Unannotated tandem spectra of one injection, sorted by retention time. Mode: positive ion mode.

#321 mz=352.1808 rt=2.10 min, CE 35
54.9720 187
71.8907 206
74.0969 944
80.8965 236
91.8632 456
130.9786 279
155.8381 232
158.9809 227
279.0926 999
324.2592 231

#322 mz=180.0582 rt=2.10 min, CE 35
55.0263 481
62.0772 486
64.9643 403
91.8609 964
91.8639 999
94.0821 484
130.9886 510
159.1065 473

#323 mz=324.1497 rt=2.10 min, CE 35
157.8256 14
162.1315 17
173.0514 19
196.2022 16
201.0457 265
219.0563 875
242.0724 39
247.9207 16
248.1169 15
279.0923 999

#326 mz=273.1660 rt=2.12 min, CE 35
52.9805 11
60.0815 16
71.0797 10
114.0383 12
157.9365 13
222.2831 13
242.2385 15
251.7649 13
273.1662 999

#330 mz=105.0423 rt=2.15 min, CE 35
54.9709 122
59.0691 159
60.0814 794
61.0784 136
61.0847 999
64.0164 270
91.8617 151
93.9601 124
97.9080 115
102.8999 113

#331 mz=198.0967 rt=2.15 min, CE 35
61.9323 79
81.1041 96
91.8630 149
94.0263 94
134.0190 90
158.9264 114
158.9819 110
198.0971 999

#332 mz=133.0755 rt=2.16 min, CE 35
70.9822 130
78.1040 131
91.8617 317
133.0756 999

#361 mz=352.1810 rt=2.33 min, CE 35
74.0969 999
91.8615 11
219.0563 28
279.0923 888

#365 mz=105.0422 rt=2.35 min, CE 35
60.0813 586
61.0847 830
64.0163 374
64.0707 456
90.0332 353
91.8629 999

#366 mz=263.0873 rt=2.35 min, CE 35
91.8619 28
112.0490 23
131.0034 25
149.0316 20
154.0773 142
176.1487 21
185.0416 27
186.0491 176
226.8739 21
263.0880 999

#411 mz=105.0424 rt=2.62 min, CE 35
60.0814 999
61.0848 872
64.0340 585
93.9487 719
93.9756 676
94.0187 711
96.0707 633

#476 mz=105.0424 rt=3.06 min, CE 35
52.9009 92
60.0815 622
61.0848 999
62.0523 133
64.0163 242
91.8623 173

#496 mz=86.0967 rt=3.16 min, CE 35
50.0337 12
56.0501 68
71.0735 646
72.8801 16
86.0967 999

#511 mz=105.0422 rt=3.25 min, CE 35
60.0814 458
61.0847 999
62.0068 290
64.0161 514
94.0191 453
94.0508 399

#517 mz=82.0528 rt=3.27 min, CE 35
53.9981 691
54.0345 365
55.0015 448
55.0378 999
67.0957 311
82.0530 475

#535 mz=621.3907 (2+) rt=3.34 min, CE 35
87.0444 173
87.7016 64
89.0601 999
130.0860 105
131.0699 104
133.0856 825
134.0891 77
177.1115 374
221.1379 91
789.3183 71

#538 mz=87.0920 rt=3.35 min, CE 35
56.0177 58
70.0656 292
72.0768 100
87.0920 999

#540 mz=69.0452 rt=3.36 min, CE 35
69.0453 999

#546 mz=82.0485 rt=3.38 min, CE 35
53.9981 401
54.0345 598
54.9525 214
55.0014 831
55.0379 999
61.9710 173
62.0371 206
73.8742 182
82.0484 961

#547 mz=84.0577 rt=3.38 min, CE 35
59.0499 999
72.9357 904

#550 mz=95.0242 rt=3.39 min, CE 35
53.9981 103
54.0345 999
67.0296 17

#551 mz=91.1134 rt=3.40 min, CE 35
53.0029 79
56.0129 135
60.0680 132
74.0872 999
91.1135 819

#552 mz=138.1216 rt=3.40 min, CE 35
56.0138 212
91.1134 999
91.8630 100
94.0218 100
97.0398 231

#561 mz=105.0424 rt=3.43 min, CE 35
54.9817 600
62.0539 530
64.0163 691
64.0187 999
75.0933 668
92.1251 666
94.9612 741

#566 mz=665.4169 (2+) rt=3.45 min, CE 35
91.8624 297
117.0909 101
130.0860 132
131.0700 102
133.0855 999
175.0963 74
177.1115 258
184.0731 75
221.1377 80
648.4395 70

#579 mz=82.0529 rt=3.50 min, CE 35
53.9981 588
54.0344 570
55.0014 760
55.0378 999
59.0498 230
82.0528 981

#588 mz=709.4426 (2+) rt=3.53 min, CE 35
117.0910 93
130.0860 77
131.0700 84
133.0856 999
175.0961 75
177.1116 464
184.0725 196
185.0763 79
221.1380 168
635.2932 53

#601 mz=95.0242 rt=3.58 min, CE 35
53.9981 122
54.0345 999
67.0296 21

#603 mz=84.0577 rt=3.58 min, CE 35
61.0290 999
81.0772 797

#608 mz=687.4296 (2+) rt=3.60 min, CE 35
113.0597 41
117.0910 47
130.0858 92
131.0699 56
133.0855 999
134.0889 38
175.0958 49
177.1115 344
221.1380 74
353.2150 35

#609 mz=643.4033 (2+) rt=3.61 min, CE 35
89.0600 999
90.0632 28
117.0911 59
130.0860 93
131.0701 33
133.0855 623
159.1009 24
175.0959 29
177.1115 192
221.1377 44

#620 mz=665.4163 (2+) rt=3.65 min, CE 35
91.8611 41
117.0910 62
130.0859 102
131.0700 65
133.0855 999
175.0958 43
177.1115 365
221.1375 111
283.1741 48
353.2157 35

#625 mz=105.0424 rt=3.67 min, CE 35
62.0494 489
64.0163 999
70.0572 480
74.9760 508
93.8621 528
94.0206 622

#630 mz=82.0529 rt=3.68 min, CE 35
53.9981 498
54.0345 423
55.0014 405
55.0378 552
55.0549 236
65.0391 422
67.0297 169
67.0422 999
80.0499 267
82.0529 740

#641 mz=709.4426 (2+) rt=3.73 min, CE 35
113.0598 42
117.0909 93
130.0859 66
131.0699 71
133.0855 999
134.0887 38
175.0958 51
177.1115 369
199.1247 43
221.1380 94

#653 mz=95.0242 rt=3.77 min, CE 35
53.9981 118
54.0345 999
67.0296 18

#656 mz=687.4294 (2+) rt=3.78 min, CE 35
117.0911 62
130.0859 93
131.0700 88
133.0855 999
175.0960 56
177.1115 404
199.1247 32
221.1374 132
327.1996 40
353.2161 53

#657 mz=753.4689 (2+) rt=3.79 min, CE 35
113.0596 53
117.0910 78
130.0860 63
131.0698 86
133.0856 999
134.0889 45
175.0959 67
177.1116 369
221.1376 107
283.1742 44

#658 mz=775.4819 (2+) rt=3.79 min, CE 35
117.0910 72
131.0700 87
133.0856 999
175.0959 81
177.1116 473
184.0725 55
221.1376 167
283.1742 60
353.2159 51
397.2425 53

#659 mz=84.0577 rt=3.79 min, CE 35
58.9534 559
59.0498 999

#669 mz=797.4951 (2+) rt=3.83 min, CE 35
117.0908 107
131.0697 80
133.0856 999
175.0959 60
177.1116 453
184.0729 66
221.1375 127
353.2166 74
1375.8378 68
1398.7056 59

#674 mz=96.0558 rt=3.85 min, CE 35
53.9981 43
54.0345 586
55.0014 55
55.0378 999
56.0458 19
62.0133 18
62.0368 22
62.0429 21
91.8620 27

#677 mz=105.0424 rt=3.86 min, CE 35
55.0186 300
64.0163 999
64.0188 366

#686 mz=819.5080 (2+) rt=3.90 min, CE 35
117.0907 64
131.0698 106
133.0856 999
175.0959 64
177.1115 339
184.0729 363
221.1378 99
635.3122 57
789.3290 127
866.3815 59

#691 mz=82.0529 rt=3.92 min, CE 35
53.9981 299
54.0345 215
55.0014 174
55.0316 99
55.0379 402
55.0549 195
65.0392 472
67.0422 999
80.0499 348
82.0529 389

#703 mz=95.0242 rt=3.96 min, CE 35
53.9981 108
54.0345 999
67.0296 13

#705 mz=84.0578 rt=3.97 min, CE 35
50.0756 800
57.0706 811
59.0498 999

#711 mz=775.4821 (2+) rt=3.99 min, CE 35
117.0907 88
131.0697 102
133.0856 999
175.0959 96
177.1116 403
184.0728 93
221.1377 136
327.2000 68
353.2153 60
789.3690 54

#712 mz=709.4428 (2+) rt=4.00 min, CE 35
113.0597 52
117.0909 115
131.0699 94
133.0856 999
175.0960 49
177.1116 401
184.0728 116
221.1379 93
353.2142 41
992.5968 39

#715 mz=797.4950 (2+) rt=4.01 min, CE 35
117.0908 89
131.0698 88
133.0856 999
159.1011 43
177.1116 380
184.0727 51
221.1376 67
789.3393 52
992.2539 46
1030.5276 43

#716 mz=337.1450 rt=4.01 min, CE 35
59.0610 999
91.8618 59
126.1275 97
127.1245 44
129.1375 21
131.1378 23
132.1475 32
133.1446 37
219.0563 28
279.0923 199

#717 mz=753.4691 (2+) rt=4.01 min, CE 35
113.0597 45
117.0910 113
131.0701 96
133.0856 999
175.0961 59
177.1116 413
219.1221 41
221.1378 129
265.1636 40
283.1742 45

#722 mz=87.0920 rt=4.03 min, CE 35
54.9617 23
59.0610 54
70.0656 388
87.0920 999

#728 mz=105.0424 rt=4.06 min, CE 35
61.0848 474
62.0502 528
64.0163 999
64.0187 384
73.0931 358

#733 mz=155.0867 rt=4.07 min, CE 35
59.0610 999
80.9266 14
95.9205 13
113.1074 41
114.0660 24
114.0913 76
114.1276 21
126.0914 15
137.1071 14
138.0488 37

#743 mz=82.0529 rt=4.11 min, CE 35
53.9981 313
54.0344 279
54.9951 100
55.0015 284
55.0379 572
55.0549 211
65.0390 268
67.0422 999
80.0499 341
82.0530 505

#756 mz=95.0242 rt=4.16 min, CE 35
53.9981 146
54.0345 999
67.0296 23

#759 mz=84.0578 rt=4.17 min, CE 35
54.9463 816
56.0502 999
61.9828 645
67.0548 716
75.9269 658
80.1140 735

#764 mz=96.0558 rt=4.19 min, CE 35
53.9981 63
54.0345 592
54.9599 29
55.0014 49
55.0379 999
55.0643 25
56.0137 33
62.0070 26
90.9999 27

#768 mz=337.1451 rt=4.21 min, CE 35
59.0610 999
91.8630 13
126.1275 52
127.1247 15
132.1477 10
219.0562 25
279.0923 180

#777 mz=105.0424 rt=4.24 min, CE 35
54.9344 169
60.0814 638
61.0847 999
61.9903 194
64.0163 670
64.0187 260
91.8609 349
91.8640 563
99.1265 180

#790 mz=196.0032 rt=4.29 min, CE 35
59.0610 511
60.0563 349
73.0288 484
83.0860 431
89.0601 945
91.8624 660
102.1279 760
111.0916 469
114.0912 391
114.1278 999

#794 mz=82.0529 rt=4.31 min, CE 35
53.9981 241
54.0345 182
55.0014 165
55.0378 280
55.0548 129
59.0010 56
65.0391 268
67.0422 999
80.0499 339
82.0530 283

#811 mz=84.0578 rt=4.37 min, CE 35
56.0500 705
59.0498 850
67.0548 999
72.9340 674

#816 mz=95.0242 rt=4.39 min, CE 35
53.9981 131
54.0345 999
67.0296 14

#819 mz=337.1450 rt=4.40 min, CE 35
59.0610 999
103.0756 10
126.1276 21
127.1245 10
133.1446 16
134.1543 12
201.0455 12
219.0563 31
279.0923 202

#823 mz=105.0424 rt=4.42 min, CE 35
52.9837 122
60.0814 798
61.0848 999
61.9919 142
62.0358 138
64.0163 463
64.0188 291
91.8621 350
94.0062 160

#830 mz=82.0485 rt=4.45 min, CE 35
53.9981 183
54.0345 219
55.0015 156
55.0379 247
55.0549 163
59.0498 95
62.0002 50
65.0392 348
67.0422 999
80.0499 327

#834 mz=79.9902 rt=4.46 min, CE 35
53.0028 999
53.9981 503
70.9312 276

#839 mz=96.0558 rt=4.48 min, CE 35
51.9377 19
53.9981 79
54.0345 624
55.0014 77
55.0378 999
56.0137 37
78.0307 27
91.8619 38

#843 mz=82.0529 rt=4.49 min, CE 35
53.9981 143
54.0345 128
55.0015 150
55.0317 70
55.0378 219
55.0549 209
65.0392 288
67.0422 999
80.0499 463
82.0529 325

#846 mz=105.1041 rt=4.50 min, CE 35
59.0691 115
60.0814 654
61.0847 999

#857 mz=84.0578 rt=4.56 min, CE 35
53.0029 999
59.0498 895
60.9293 724
61.9943 760

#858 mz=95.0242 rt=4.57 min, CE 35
53.9981 116
54.0345 999
67.0296 21

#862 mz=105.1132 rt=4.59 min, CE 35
59.0691 5
60.0814 43
61.0847 64
105.1104 999

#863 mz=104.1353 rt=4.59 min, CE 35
58.0657 95
60.0814 999

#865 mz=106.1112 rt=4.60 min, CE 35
58.0658 14
60.0814 125
61.0847 44
62.0818 7
62.0881 27
70.0657 221
88.0760 387
94.1278 6
106.1113 999
106.1139 460

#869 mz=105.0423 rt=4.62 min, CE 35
59.0691 89
60.0814 724
61.0847 999

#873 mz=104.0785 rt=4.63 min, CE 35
58.0657 89
60.0814 999

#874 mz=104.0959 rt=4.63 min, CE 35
58.0657 90
60.0814 999

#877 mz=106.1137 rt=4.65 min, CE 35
58.0658 13
60.0814 118
61.0848 47
62.0608 9
62.0881 15
68.0499 9
70.0656 270
88.0760 465
106.1113 999
106.1139 440

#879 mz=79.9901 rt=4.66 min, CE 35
52.1403 285
53.0028 999
53.0393 304
53.1069 252
53.8724 308
56.9607 266
57.1061 254
62.3918 231
68.5923 245

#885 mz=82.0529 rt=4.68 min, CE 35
53.9980 184
54.0345 126
55.0014 178
55.0378 266
55.0548 194
57.0119 57
65.0391 288
67.0422 999
80.0499 458
82.0530 405

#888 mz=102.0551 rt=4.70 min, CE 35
58.0657 390
59.0735 51
61.0290 801
72.0812 144
74.0969 999
87.0682 442

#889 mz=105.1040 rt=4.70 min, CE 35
59.0691 85
60.0814 675
61.0847 999

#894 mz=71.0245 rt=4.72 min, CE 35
50.2689 756
54.8499 999
54.9573 809
55.0527 870
59.7062 759
60.7630 791
62.0553 804
64.2166 803
66.6645 882
68.6185 953

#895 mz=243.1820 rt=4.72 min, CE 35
54.9665 18
60.0813 17
61.9258 15
76.9433 16
79.9651 15
81.0555 24
94.0067 15
104.1071 999
199.2095 15
200.7844 16

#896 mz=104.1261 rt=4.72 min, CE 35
58.0657 84
60.0814 999

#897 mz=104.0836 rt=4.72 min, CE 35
58.0657 103
60.0814 999

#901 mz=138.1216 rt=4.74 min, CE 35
52.9617 86
61.9832 92
62.0521 110
74.0871 142
76.0153 120
91.1135 999
97.0401 154
97.0761 131

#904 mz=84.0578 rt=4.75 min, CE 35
59.0499 731
67.0546 999

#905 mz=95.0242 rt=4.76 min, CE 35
53.9981 157
54.0345 999
67.0296 25

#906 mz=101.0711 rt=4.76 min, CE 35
59.0610 107
60.0450 999
60.0562 261
60.0814 649
61.0290 41
74.0968 33
84.0892 61
86.0841 15
101.0711 19

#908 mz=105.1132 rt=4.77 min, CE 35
60.0814 45
61.0847 66
105.1104 999

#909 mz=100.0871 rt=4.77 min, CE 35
55.0549 58
59.0610 999
60.0450 21
83.0859 171

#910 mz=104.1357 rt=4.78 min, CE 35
58.0657 93
60.0814 999

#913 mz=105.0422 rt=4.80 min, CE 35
59.0690 86
60.0814 706
61.0847 999

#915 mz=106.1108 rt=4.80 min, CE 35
60.0814 124
61.0848 35
62.0606 20
62.0880 28
65.0265 18
66.0344 16
70.0656 612
88.0760 925
106.1112 999
106.1139 462

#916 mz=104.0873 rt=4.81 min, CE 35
58.0657 111
60.0814 999

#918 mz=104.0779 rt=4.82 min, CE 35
58.0657 103
60.0814 999

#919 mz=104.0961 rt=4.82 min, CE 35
58.0657 97
60.0814 999

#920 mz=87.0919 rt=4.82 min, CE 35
51.0749 390
53.9980 551
54.9579 411
59.0609 897
70.0656 999
74.0970 738
75.0220 414
79.0846 498
87.0919 769

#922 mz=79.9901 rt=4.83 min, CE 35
51.7917 494
53.0029 999
61.7831 531
62.0532 560
68.9330 521
72.8228 682

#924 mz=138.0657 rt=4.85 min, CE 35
54.8977 12
55.0339 11
61.9576 15
74.0871 95
91.1135 999
93.8980 14
97.0763 15
114.1096 13

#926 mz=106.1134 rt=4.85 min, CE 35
58.0657 16
60.0814 129
61.0847 37
62.0606 26
62.0880 23
70.0656 627
88.0760 953
95.9680 11
106.1112 999
106.1139 415

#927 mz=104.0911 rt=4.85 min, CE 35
58.0657 99
60.0814 999

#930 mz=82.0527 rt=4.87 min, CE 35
54.0344 154
55.0014 225
55.0378 304
55.0550 134
59.9645 125
61.9793 133
65.0390 268
67.0422 999
80.0499 345
82.0528 276

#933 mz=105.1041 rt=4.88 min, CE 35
59.0691 94
60.0814 623
61.0847 999

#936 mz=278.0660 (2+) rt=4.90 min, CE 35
70.4200 329
87.7042 406
87.7069 633
148.0967 335
154.0772 779
186.0492 868
278.0665 999
331.4188 317
425.4699 322
441.6262 376

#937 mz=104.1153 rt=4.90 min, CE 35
58.0658 88
60.0814 999

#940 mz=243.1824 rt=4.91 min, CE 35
60.0814 24
62.0609 12
81.0641 11
81.0664 11
91.8616 12
93.9940 12
102.0916 15
104.1071 999
233.8093 11

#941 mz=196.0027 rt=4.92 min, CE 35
61.9485 491
71.8875 471
83.0859 676
91.8636 535
110.0765 542
114.1278 999
130.9807 437
133.8472 445
141.0034 491
158.9765 629

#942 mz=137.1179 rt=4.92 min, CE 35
54.9459 47
54.9521 51
54.9644 58
55.9770 45
62.0505 73
74.0871 95
90.1101 581
91.1134 999

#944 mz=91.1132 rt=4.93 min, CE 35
50.9997 127
58.9007 170
70.9354 133
73.0846 276
74.0872 999
77.9596 170
91.1135 643

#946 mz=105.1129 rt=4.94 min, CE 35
59.0691 5
60.0814 41
61.0847 65
64.0163 6
105.1104 999

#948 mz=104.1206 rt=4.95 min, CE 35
58.0657 95
60.0814 999

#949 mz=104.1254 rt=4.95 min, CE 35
58.0657 98
60.0814 999

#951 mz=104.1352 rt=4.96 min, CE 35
58.0656 89
60.0814 999

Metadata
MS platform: Thermo Q Exactive Orbitrap
Study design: Metabolite changes in the tectum of Xenopus laevis frogs were profiled after optic nerve crush injury, compared with sham surgery and uninjured controls. Tecta were collected 12 and 27 days after injury, with 3 tecta pooled per sample.
Method: HILIC, positive ion mode
Run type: pooled QC
Run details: sample source: Tectum; chromatography: HILIC; Thermo Accucore Amide HILIC (150 x 2.1mm, 2.6um)
Data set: Metabolomic analysis of Axon Regeneration in Xenopus laevis Tectum
Accession: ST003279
